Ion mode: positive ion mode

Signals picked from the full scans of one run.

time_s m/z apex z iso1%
907 111.794 7.4e0 - -
907 494.823 2.1e1 - -
907 622.637 1.9e1 - -
907 546.504 1.3e1 - -
907 111.945 9.1e0 - -
907 110.517 8.1e0 - -
908 715.208 1.3e1 - -
908 242.890 1.0e1 - -
908 257.922 8.1e0 - -
908 241.892 3.7e1 - -
908 113.968 3.4e1 - -
908 117.964 2.6e1 - -
908 244.894 1.9e1 - -
908 564.553 1.8e1 - -
908 586.544 1.3e1 - -
908 131.532 9.1e0 - -
909 550.539 2.6e1 - -
909 302.976 2.2e1 - -
909 634.623 1.5e1 - -
909 284.919 5.6e1 - -
909 110.021 5.2e1 - -
909 137.968 2.3e1 - -
909 178.998 1.3e1 - -
910 538.542 2.8e1 - -
910 582.596 1.8e1 - -
910 646.644 1.5e1 - -
910 620.624 2.4e1 - -
910 539.212 2.4e1 - -
910 100.962 2.3e1 - -
910 580.212 1.5e1 - -
910 581.583 1.1e1 - -
911 158.978 1.9e1 - -
911 447.248 1.5e1 - -
911 616.581 1.3e1 - -
911 101.510 4.5e1 - -
911 114.016 3.8e1 - -
911 113.518 1.6e1 - -
911 163.991 1.4e1 - -
911 109.519 1.3e1 - -
912 103.956 1.4e1 - -
912 124.967 1.3e1 - -
912 453.791 3.9e1 - -
912 534.512 1.9e1 - -
912 580.566 1.9e1 - -
912 480.454 1.3e1 - -
912 486.490 7.3e0 - -
913 537.526 2.7e1 - -
913 594.607 2.0e1 - -
913 618.608 1.9e1 - -
913 588.560 1.5e1 - -
913 595.600 9.6e0 - -
913 138.978 4.0e1 - -
913 608.616 2.4e1 - -
913 156.995 2.3e1 - -
913 548.519 2.0e1 - -
913 224.998 1.7e1 - -
914 508.287 2.2e1 - -
914 300.901 1.2e1 - -
914 658.647 1.5e1 - -
915 313.912 3.0e1 - -
915 624.627 1.8e1 - -
915 574.536 1.6e1 - -
915 650.649 1.2e1 - -
915 124.964 1.0e1 - -
915 308.297 2.7e1 - -
915 512.522 1.8e1 - -
915 100.957 1.6e1 - -
915 553.554 1.3e1 - -
915 254.918 8.9e0 - -
916 393.220 3.0e1 - -
916 566.581 2.7e1 - -
916 187.993 1.1e1 - -
916 536.535 3.3e1 - -
917 592.275 4.5e1 - -
917 145.963 4.2e1 - -
917 536.515 3.4e1 - -
917 395.210 1.2e1 - -
917 568.199 3.8e1 - -
917 286.915 3.1e1 - -
917 569.190 2.4e1 - -
917 554.169 2.0e1 - -
917 522.514 2.0e1 - -
917 646.628 1.9e1 - -
917 662.654 1.5e1 - -
918 167.988 2.0e1 - -
918 636.639 1.6e1 - -
918 560.137 3.2e1 - -
918 592.598 2.8e1 - -
919 101.509 4.8e1 - -
919 114.019 2.8e1 - -
919 498.509 2.0e1 - -
919 100.964 1.6e1 - -
919 112.966 1.0e1 - -
919 138.979 3.8e1 - -
919 103.960 2.0e1 - -
919 246.886 1.5e1 - -
919 509.507 1.0e1 - -
919 514.537 9.1e0 - -
919 621.629 8.1e0 - -
920 165.996 4.6e1 - -
920 562.543 3.1e1 - -
920 672.621 9.1e0 - -
920 245.889 4.7e1 - -
920 165.992 4.3e1 - -
920 604.581 2.0e1 - -
920 580.583 2.0e1 - -
921 241.890 3.4e1 - -
921 550.530 3.3e1 - -
921 596.618 2.2e1 - -
921 183.971 2.0e1 - -
921 102.131 1.5e1 - -
921 468.449 1.1e1 - -
921 507.270 4.4e1 - -
921 536.524 3.1e1 1 49
922 186.985 5.0e1 - -
922 137.966 1.7e1 - -
922 163.993 1.3e1 - -
922 101.073 5.1e1 - -
922 115.970 4.1e1 - -
922 580.223 8.8e0 - -
923 284.915 5.7e1 - -
923 101.011 3.4e1 - -
923 592.597 2.7e1 - -
923 413.326 2.4e1 - -
923 558.504 1.8e1 - -
924 548.536 2.5e1 - -
924 480.454 1.5e1 - -
924 609.604 1.3e1 - -
924 633.656 7.1e0 - -
924 338.350 2.6e1 - -
924 524.525 2.6e1 - -
924 520.491 2.2e1 - -
924 508.492 2.1e1 - -
924 109.524 1.3e1 - -
924 110.518 7.1e0 - -
925 608.619 2.9e1 - -
925 100.958 2.4e1 - -
925 185.992 1.9e1 - -
925 656.617 1.2e1 - -
925 518.491 1.1e1 - -
925 453.796 3.1e1 - -
925 524.518 3.0e1 - -
925 590.574 2.6e1 - -
925 103.957 2.0e1 - -
925 588.569 1.7e1 - -
925 515.403 1.1e1 - -
926 142.993 3.5e1 - -
926 620.613 3.0e1 1 51
926 102.127 1.4e1 - -
926 555.569 1.0e1 - -
926 546.511 1.5e1 - -
926 149.030 8.1e0 - -
927 146.984 3.2e1 - -
927 560.529 2.6e1 - -
927 154.985 1.5e1 - -
927 125.972 1.1e1 - -
927 138.981 3.5e1 - -
927 241.888 3.2e1 - -
927 634.623 2.3e1 - -
927 535.512 1.3e1 - -
927 611.622 1.1e1 - -
927 514.549 8.1e0 - -
928 313.278 3.0e1 - -
928 636.653 2.6e1 - -
928 156.996 1.8e1 - -
928 577.550 1.7e1 - -
928 112.972 1.0e1 - -
928 181.993 8.1e0 - -
928 602.562 2.1e1 - -
928 575.531 1.5e1 - -
928 102.508 1.2e1 - -
928 182.188 1.1e1 - -
929 507.272 2.7e1 - -
929 506.479 1.8e1 - -
929 715.200 1.7e1 - -
929 178.995 1.2e1 - -
929 504.461 8.1e0 - -
930 453.788 3.5e1 - -
930 273.168 1.4e1 - -
930 587.532 1.0e1 - -
930 573.512 9.1e0 - -
930 550.540 3.4e1 - -
930 540.557 3.1e1 - -
930 644.626 1.8e1 - -
930 532.505 1.5e1 - -
930 483.511 8.1e0 - -
931 145.955 3.7e1 - -
931 580.581 3.2e1 - -
931 526.543 2.4e1 - -
931 102.130 2.0e1 - -
931 672.649 1.8e1 - -
931 337.274 1.4e1 - -
931 304.899 1.0e1 - -
931 468.469 1.0e1 - -
931 101.013 3.2e1 - -
931 534.508 2.5e1 - -
931 662.652 1.6e1 - -
931 567.584 1.6e1 - -
931 572.549 1.5e1 - -
931 521.493 8.1e0 - -
931 694.743 7.3e0 - -
932 284.920 4.5e1 - -
932 146.982 2.7e1 - -
932 604.577 2.4e1 - -
932 317.292 2.0e1 - -
932 117.963 2.0e1 - -
932 115.968 4.0e1 - -
932 245.883 4.0e1 - -
932 618.603 2.6e1 - -
932 113.517 1.2e1 - -
932 441.317 7.1e0 - -
933 113.964 3.2e1 - -
933 533.488 9.1e0 - -
933 574.367 7.1e0 - -
933 593.284 4.8e1 - -
933 927.249 1.9e1 - -
933 158.964 1.8e1 - -
933 549.530 1.7e1 - -
933 558.506 1.6e1 - -
933 124.968 1.2e1 - -
933 217.112 1.0e1 - -
934 536.518 2.9e1 - -
934 554.573 2.9e1 - -
934 634.639 1.9e1 - -
934 572.525 1.9e1 - -
934 313.912 1.7e1 - -
934 715.191 1.2e1 - -
934 110.518 1.0e1 - -
934 558.487 8.1e0 - -
934 482.482 2.3e1 - -
934 600.567 2.0e1 - -
935 566.580 2.8e1 - -
935 574.540 2.5e1 - -
935 565.549 2.4e1 - -
935 546.515 2.0e1 1 35
935 652.683 1.4e1 - -
935 101.964 9.8e0 - -
935 568.585 2.5e1 - -
935 674.679 1.7e1 - -
935 413.277 1.3e1 - -
936 562.543 2.8e1 - -
936 522.496 2.7e1 - -
936 662.667 1.7e1 - -
936 111.977 1.0e1 - -
936 103.959 2.1e1 - -
936 117.966 1.4e1 - -
936 102.089 1.4e1 - -
936 682.649 8.8e0 - -
937 552.557 4.2e1 - -
937 109.525 1.1e1 - -
937 525.530 1.0e1 - -
937 566.570 4.2e1 - -
937 165.996 3.3e1 - -
937 577.570 1.4e1 - -
937 341.907 1.2e1 - -
937 617.582 9.1e0 - -
937 301.150 8.1e0 - -
938 186.985 4.9e1 - -
938 564.551 4.4e1 - -
938 284.916 4.2e1 - -
938 524.513 3.1e1 - -
938 508.484 2.1e1 - -
938 555.581 1.9e1 - -
938 516.475 9.1e0 - -
938 580.588 3.1e1 - -
938 146.986 3.0e1 - -
938 654.607 1.6e1 - -
938 113.515 1.0e1 - -
938 170.102 9.1e0 - -
939 384.354 5.4e1 - -
939 610.617 3.0e1 - -
939 636.649 2.5e1 - -
939 648.653 2.3e1 - -
939 494.821 2.1e1 - -
939 591.569 1.9e1 - -
939 102.508 1.1e1 - -
939 101.013 3.3e1 - -
939 646.641 2.6e1 - -
939 526.550 2.4e1 - -
939 534.507 2.2e1 - -
939 163.995 1.0e1 - -
940 550.538 4.2e1 - -
940 620.623 4.2e1 - -
940 564.565 3.8e1 - -
940 302.902 1.6e1 - -
940 592.584 3.6e1 - -
940 522.517 2.7e1 - -
940 596.620 2.5e1 - -
940 634.621 2.3e1 - -
940 523.525 1.6e1 - -
940 637.643 1.5e1 - -
940 178.996 1.3e1 - -
941 145.960 3.6e1 - -
941 536.529 3.5e1 - -
941 553.548 1.8e1 - -
941 140.960 1.8e1 - -
941 609.621 1.3e1 - -
941 589.562 1.0e1 - -
941 554.428 7.9e0 - -
941 568.573 3.1e1 - -
941 555.564 1.5e1 - -
941 137.968 1.2e1 - -
941 471.251 1.1e1 - -
941 109.520 8.2e0 - -
941 584.519 8.1e0 - -
942 165.993 2.7e1 - -
942 113.970 2.1e1 - -
942 547.492 1.4e1 - -
942 928.244 1.3e1 - -
942 632.625 2.5e1 - -
942 575.536 1.9e1 - -
942 509.492 1.5e1 - -
942 240.895 1.2e1 - -
943 758.490 3.9e1 - -
943 590.569 2.8e1 - -
943 583.614 9.5e0 - -
943 286.916 1.7e1 - -
943 494.464 1.5e1 - -
943 659.643 1.1e1 - -
944 551.535 2.2e1 - -
944 665.687 1.3e1 - -
944 841.523 4.7e1 - -
944 284.922 4.1e1 - -
944 550.547 3.0e1 - -
944 540.558 3.0e1 - -
944 622.639 2.9e1 - -
944 512.520 2.8e1 - -
944 548.527 2.7e1 - -
944 365.269 2.1e1 - -
944 640.620 1.4e1 - -
944 601.560 1.3e1 - -
945 634.633 3.3e1 - -
945 146.981 3.2e1 - -
945 618.608 2.8e1 - -
945 480.456 1.6e1 - -
945 182.193 1.5e1 - -
945 606.604 4.1e1 1 45
945 608.623 3.5e1 - -
945 165.995 2.8e1 - -
945 508.494 2.5e1 - -
945 537.521 1.8e1 - -
945 147.939 1.7e1 - -
945 621.630 1.2e1 - -
945 493.477 1.0e1 - -
945 112.097 9.4e0 - -
945 599.546 7.1e0 - -
946 578.575 4.2e1 - -
946 524.520 3.9e1 - -
946 568.584 2.9e1 - -
946 624.637 2.8e1 - -
946 560.522 2.7e1 - -
946 650.658 2.2e1 - -
946 772.520 1.8e1 - -
946 670.635 1.7e1 - -
946 676.667 1.5e1 - -
946 629.612 8.1e0 - -
946 592.588 3.7e1 - -
946 630.598 1.9e1 - -
946 494.477 1.7e1 - -
946 688.678 1.4e1 - -
946 631.620 1.3e1 - -
946 530.477 8.6e0 - -
947 579.564 1.8e1 - -
947 393.225 3.4e1 - -
947 582.602 2.6e1 - -
947 615.604 9.1e0 - -
947 575.428 8.1e0 - -
948 536.521 3.4e1 - -
948 101.010 2.2e1 - -
948 145.955 2.1e1 - -
948 569.582 1.9e1 - -
948 407.340 1.8e1 - -
948 518.469 1.6e1 - -
948 578.571 4.5e1 - -
948 632.618 2.8e1 - -
948 286.905 2.3e1 - -
948 574.528 2.3e1 - -
948 596.611 1.9e1 - -
949 562.530 3.1e1 - -
949 556.590 1.7e1 - -
949 113.966 1.6e1 - -
949 620.613 3.1e1 - -
949 715.211 1.7e1 - -
949 927.251 1.6e1 - -
950 245.884 3.1e1 - -
950 648.645 2.9e1 - -
950 624.629 2.3e1 - -
950 115.968 2.1e1 - -
950 600.550 1.7e1 - -
950 114.019 1.5e1 - -
950 573.502 1.5e1 - -
950 586.542 1.4e1 - -
950 703.664 1.0e1 - -
950 110.018 2.8e1 - -
950 646.630 2.7e1 - -
950 650.668 2.2e1 - -
950 593.602 2.0e1 - -
950 551.548 1.8e1 - -
950 100.960 1.4e1 - -
951 576.553 4.3e1 - -
